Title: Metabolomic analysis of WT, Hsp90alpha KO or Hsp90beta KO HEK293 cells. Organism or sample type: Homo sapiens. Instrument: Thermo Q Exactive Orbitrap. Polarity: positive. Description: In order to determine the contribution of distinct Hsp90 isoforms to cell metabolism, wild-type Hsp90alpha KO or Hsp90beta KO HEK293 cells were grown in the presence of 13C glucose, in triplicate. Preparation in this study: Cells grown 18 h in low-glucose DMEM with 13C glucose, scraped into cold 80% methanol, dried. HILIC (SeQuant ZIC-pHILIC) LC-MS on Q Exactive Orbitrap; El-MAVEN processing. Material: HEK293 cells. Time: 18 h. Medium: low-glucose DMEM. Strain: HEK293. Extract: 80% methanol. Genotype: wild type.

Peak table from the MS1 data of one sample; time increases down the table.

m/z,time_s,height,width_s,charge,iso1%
368.156,633,1.8e5,13,-,-
542.067,633,1.8e5,8,-,-
194.084,633,1.6e5,23,-,-
479.245,633,1.4e5,13,-,-
158.081,633,1.3e5,28,-,-
154.016,633,9.9e4,9,-,-
210.088,633,9.7e4,18,-,-
118.061,633,9.1e4,12,-,-
266.123,633,8.6e4,10,-,-
288.119,633,8.5e4,18,-,-
307.106,633,8.4e4,5,-,-
126.074,633,6.9e4,14,-,-
414.042,633,6.9e4,14,-,-
160.096,633,3.8e4,10,-,-
144.982,634,2.7e5,32,-,-
674.149,634,2.5e5,15,-,-
146.980,634,1.5e5,17,-,-
272.143,634,1.4e5,12,-,-
469.214,634,1.1e5,12,-,-
140.002,634,8.4e4,26,-,-
198.089,634,7.6e4,13,-,-
74.012,634,3.2e4,6,-,-
165.113,634,3.0e4,12,-,-
220.118,635,1.0e5,15,-,-
800.120,635,1.0e5,13,-,-
260.114,635,8.5e4,23,-,-
100.112,635,7.5e4,19,-,-
97.040,635,6.7e4,15,-,-
168.065,635,5.6e4,15,-,-
158.117,635,5.4e4,7,-,-
145.097,635,5.4e4,19,-,-
345.126,637,1.5e5,15,-,-
227.102,637,1.3e5,13,-,-
159.113,637,1.2e5,26,-,-
677.614,637,9.9e4,12,-,-
154.097,637,9.5e4,32,-,-
676.109,637,9.3e4,15,-,-
153.066,637,8.8e4,25,-,-
879.170,637,8.3e4,10,-,-
137.046,637,6.8e4,11,-,-
74.347,637,6.5e4,10,-,-
276.155,637,6.5e4,11,-,-
139.087,637,5.8e4,21,-,-
331.002,637,5.8e4,13,-,-
208.064,637,5.7e4,10,-,-
171.064,637,3.1e4,7,-,-
737.613,638,1.9e5,17,-,-
691.114,638,1.2e5,17,-,-
726.622,638,7.9e4,11,-,-
116.143,638,7.9e4,15,-,-
198.052,638,7.6e4,7,-,-
193.143,638,7.1e4,12,-,-
168.123,638,6.2e4,18,-,-
675.151,638,5.6e4,15,-,-
146.081,638,5.6e4,15,-,-
239.139,639,1.4e5,25,-,-
218.150,639,1.1e5,12,-,-
220.064,639,1.0e5,11,-,-
189.087,639,8.1e4,11,-,-
708.078,639,7.5e4,14,-,-
280.110,639,6.4e4,7,-,-
171.095,639,6.1e4,21,-,-
236.069,639,5.9e4,7,-,-
257.124,639,5.6e4,10,-,-
385.113,639,5.5e4,7,-,-
229.227,639,5.1e4,10,-,-
360.139,639,4.8e4,10,-,-
111.092,639,4.4e4,11,-,-
238.045,640,2.7e5,15,-,-
290.099,640,1.8e5,13,-,-
350.101,640,1.6e5,12,-,-
279.128,640,1.3e5,19,-,-
748.604,640,1.1e5,15,2,49
191.094,640,1.1e5,11,-,-
673.145,640,8.8e4,13,-,-
75.100,640,7.0e4,15,-,-
260.055,640,6.7e4,11,-,-
273.108,640,6.7e4,15,-,-
248.160,640,6.6e4,10,-,-
259.190,640,5.8e4,7,-,-
167.081,640,5.6e4,15,-,-
320.091,641,3.1e5,11,-,-
162.076,641,1.7e5,14,-,-
359.192,641,1.4e5,8,-,-
200.068,641,1.1e5,11,-,-
279.165,641,1.0e5,12,-,-
353.105,641,9.9e4,11,-,-
114.055,641,9.5e4,10,-,-
286.159,641,8.0e4,10,-,-
232.118,641,7.9e4,14,-,-
448.165,641,7.8e4,8,-,-
364.117,641,7.1e4,11,-,-
174.067,641,6.1e4,7,-,-
185.092,641,6.0e4,6,-,-
97.076,641,5.9e4,23,-,-
70.065,641,5.7e4,17,-,-
217.107,641,5.4e4,12,-,-
188.066,641,4.9e4,13,-,-
420.259,641,4.9e4,13,-,-
199.144,641,4.8e4,7,-,-
